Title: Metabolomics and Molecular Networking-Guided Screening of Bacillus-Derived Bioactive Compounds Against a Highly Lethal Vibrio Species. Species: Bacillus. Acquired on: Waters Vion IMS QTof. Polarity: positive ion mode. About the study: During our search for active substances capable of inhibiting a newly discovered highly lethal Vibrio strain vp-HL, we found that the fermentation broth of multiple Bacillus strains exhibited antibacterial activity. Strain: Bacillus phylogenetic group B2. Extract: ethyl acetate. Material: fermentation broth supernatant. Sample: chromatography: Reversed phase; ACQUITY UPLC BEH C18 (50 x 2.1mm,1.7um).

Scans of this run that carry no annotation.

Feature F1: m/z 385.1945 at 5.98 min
**intense (33-100%)** 151.0330

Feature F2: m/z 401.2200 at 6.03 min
**intense (33-100%)** 401.2195

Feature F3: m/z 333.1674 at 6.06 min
**intense (33-100%)** 209.1183

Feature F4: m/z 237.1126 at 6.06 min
**intense (33-100%)** 209.1183

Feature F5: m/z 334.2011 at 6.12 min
**moderate (8-33%)** 222.1718 236.1338 275.1968 280.1591 291.1742
**intense (33-100%)** 238.1483 264.1647 293.2077 309.1853

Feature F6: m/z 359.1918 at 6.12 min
**moderate (8-33%)** 220.1553 222.1718 237.1519 250.1492 275.1968 280.1592 297.2126 341.1857 353.1734
**intense (33-100%)** 264.1646 293.2077 315.2022

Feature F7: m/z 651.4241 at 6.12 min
**faint (0-8%)** 293.2077 327.1585 524.3510 645.3829
**moderate (8-33%)** 320.1834 364.2442 492.4002
**intense (33-100%)** 337.2093 359.1921

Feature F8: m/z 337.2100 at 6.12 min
**faint (0-8%)** 293.2077 327.1585
**moderate (8-33%)** 320.1834
**intense (33-100%)** 309.1853 337.2093

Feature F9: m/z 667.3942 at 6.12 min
**faint (0-8%)** 237.1519 353.1734
**moderate (8-33%)** 200.2020 280.1592 291.1741
**intense (33-100%)** 238.1483 309.1853

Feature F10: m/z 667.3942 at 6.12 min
**faint (0-8%)** 293.2077 327.1585 508.3785 524.3510 645.3829
**moderate (8-33%)** 320.1834 364.2442 411.2053 492.4002
**intense (33-100%)** 309.1853 337.2093 359.1921

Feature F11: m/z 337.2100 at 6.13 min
**faint (0-8%)** 220.1553 222.1718 237.1519 250.1492
**moderate (8-33%)** 200.2020 264.1646 280.1592 291.1741
**intense (33-100%)** 238.1483 309.1853 315.2022

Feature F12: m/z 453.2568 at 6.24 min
**moderate (8-33%)** 453.2591
**intense (33-100%)** 340.1737

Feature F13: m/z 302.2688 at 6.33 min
**intense (33-100%)** 274.2180 300.2325

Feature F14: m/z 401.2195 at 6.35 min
**intense (33-100%)** 401.2198

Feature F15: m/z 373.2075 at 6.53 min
**moderate (8-33%)** 236.1875 284.2584 307.2247
**intense (33-100%)** 214.2162 328.2853 329.2170

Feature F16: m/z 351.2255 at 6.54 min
**moderate (8-33%)** 236.1875 278.1795 294.1745 305.1919
**intense (33-100%)** 214.2162 252.1637 323.2009 329.2170

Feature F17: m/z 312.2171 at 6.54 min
**moderate (8-33%)** 294.1745
**intense (33-100%)** 214.2162 252.1637 278.1795 305.1919

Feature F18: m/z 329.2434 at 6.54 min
**moderate (8-33%)** 236.1875 278.1795 294.1745 305.1919
**intense (33-100%)** 214.2162 252.1637 323.2009

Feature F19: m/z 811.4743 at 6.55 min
**faint (0-8%)** 242.1065 353.2027 385.1482 538.3692
**moderate (8-33%)** 270.1020 334.1967 354.1882 470.2820 483.2295 545.2118 717.4068 723.4215 795.4963
**intense (33-100%)** 351.2254 811.4746

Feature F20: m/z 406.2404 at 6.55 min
**faint (0-8%)** 193.1207 305.1919 354.1890
**moderate (8-33%)** 110.0281 138.0220 252.0909 252.1637 253.1379 271.1502 278.1796 307.2245
**intense (33-100%)** 270.1022 323.2005

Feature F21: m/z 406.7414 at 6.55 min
**faint (0-8%)** 193.1207 305.1919 354.1890
**moderate (8-33%)** 110.0281 138.0220 252.0909 252.1637 253.1379 271.1502 278.1796 307.2245
**intense (33-100%)** 270.1022 323.2005

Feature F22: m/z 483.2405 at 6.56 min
**faint (0-8%)** 214.1438 354.1890 357.1829 455.2444
**moderate (8-33%)** 110.0281 138.0220 186.1495 201.0472 206.0869 208.1004 225.1445 252.0909 252.1637 253.1379 271.1502 278.1796 307.2245 309.2046 341.1733 353.2028 369.1724
**intense (33-100%)** 156.0339 242.1065 270.1022 323.2005 483.2391

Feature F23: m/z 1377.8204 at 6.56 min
**faint (0-8%)** 427.2802 483.2391 964.4684 971.4907
**moderate (8-33%)** 399.2852 445.2917 911.5426 949.5033
**intense (33-100%)** 489.2551 933.5353 955.5200

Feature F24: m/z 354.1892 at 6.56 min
**moderate (8-33%)** 254.1341 294.1745 330.2216
**intense (33-100%)** 156.0339 214.2162 305.1919

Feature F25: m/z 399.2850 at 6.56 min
**faint (0-8%)** 72.0808
**moderate (8-33%)** 254.1363
**intense (33-100%)** 186.1495 314.1971 354.1890

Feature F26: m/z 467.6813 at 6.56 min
**faint (0-8%)** 72.0808 276.1183
**moderate (8-33%)** 186.1495 254.1363
**intense (33-100%)** 354.1890

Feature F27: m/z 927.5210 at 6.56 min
**faint (0-8%)** 155.0681 208.1325 467.2304
**moderate (8-33%)** 354.1574 354.1853 927.5216
**intense (33-100%)** 72.0808 186.1495 483.2391

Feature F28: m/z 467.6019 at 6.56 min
**faint (0-8%)** 72.0808 276.1183
**moderate (8-33%)** 186.1495 254.1363
**intense (33-100%)** 354.1890

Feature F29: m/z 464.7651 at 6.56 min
**faint (0-8%)** 214.1438 354.1890 357.1829 455.2444
**moderate (8-33%)** 110.0281 138.0220 186.1495 201.0472 206.0869 208.1004 225.1445 252.0909 253.1379 271.1502 309.2046 341.1733 353.2028 369.1724
**intense (33-100%)** 156.0339 242.1065 270.1022

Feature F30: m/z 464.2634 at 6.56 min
**faint (0-8%)** 214.1438 354.1890 357.1829 455.2444
**moderate (8-33%)** 110.0281 138.0220 186.1495 201.0472 206.0869 208.1004 225.1445 252.0909 253.1379 271.1502 309.2046 341.1733 353.2028 369.1724
**intense (33-100%)** 156.0339 242.1065 270.1022

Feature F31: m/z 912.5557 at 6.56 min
**faint (0-8%)** 354.1890 399.2852 483.2391
**moderate (8-33%)** 489.2550
**intense (33-100%)** 467.2727

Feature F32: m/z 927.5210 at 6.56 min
**faint (0-8%)** 399.2852 483.2391 911.5426 927.5216
**moderate (8-33%)** 489.2550
**intense (33-100%)** 467.2727

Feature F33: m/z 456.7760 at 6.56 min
**faint (0-8%)** 214.1438 354.1890 357.1829
**moderate (8-33%)** 110.0281 138.0220 201.0472 206.0869 208.1004 225.1445 252.0909 253.1379 271.1502 278.1796 309.2046 341.1733 353.2028 369.1724
**intense (33-100%)** 156.0339 242.1065 270.1022

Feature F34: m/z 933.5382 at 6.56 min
**faint (0-8%)** 427.2802 499.2086 505.2256 729.3488
**moderate (8-33%)** 186.1495 214.1438 399.2852 445.2917 483.2391 933.5353
**intense (33-100%)** 489.2550 911.5426 927.5216

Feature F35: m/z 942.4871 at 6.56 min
**faint (0-8%)** 399.2852 483.2391 911.5426 927.5216
**moderate (8-33%)** 489.2550
**intense (33-100%)** 467.2727

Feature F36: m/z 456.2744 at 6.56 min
**faint (0-8%)** 214.1438 354.1890 357.1829
**moderate (8-33%)** 110.0281 138.0220 186.1495 201.0472 206.0869 208.1004 225.1445 252.0909 253.1379 271.1502 278.1796 309.2046 341.1733 353.2028 369.1724
**intense (33-100%)** 156.0339 242.1065 270.1022

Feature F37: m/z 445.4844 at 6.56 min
**faint (0-8%)** 72.0808 276.1183
**moderate (8-33%)** 186.1495 254.1363
**intense (33-100%)** 354.1890

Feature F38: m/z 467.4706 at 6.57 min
**faint (0-8%)** 72.0808 276.1183
**moderate (8-33%)** 186.1495 254.1363
**intense (33-100%)** 354.1890

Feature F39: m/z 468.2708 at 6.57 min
**faint (0-8%)** 72.0808 276.1183
**moderate (8-33%)** 186.1495 254.1363
**intense (33-100%)** 354.1890

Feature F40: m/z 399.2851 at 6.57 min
**faint (0-8%)** 72.0808 276.1183
**moderate (8-33%)** 186.1495 254.1363
**intense (33-100%)** 354.1890
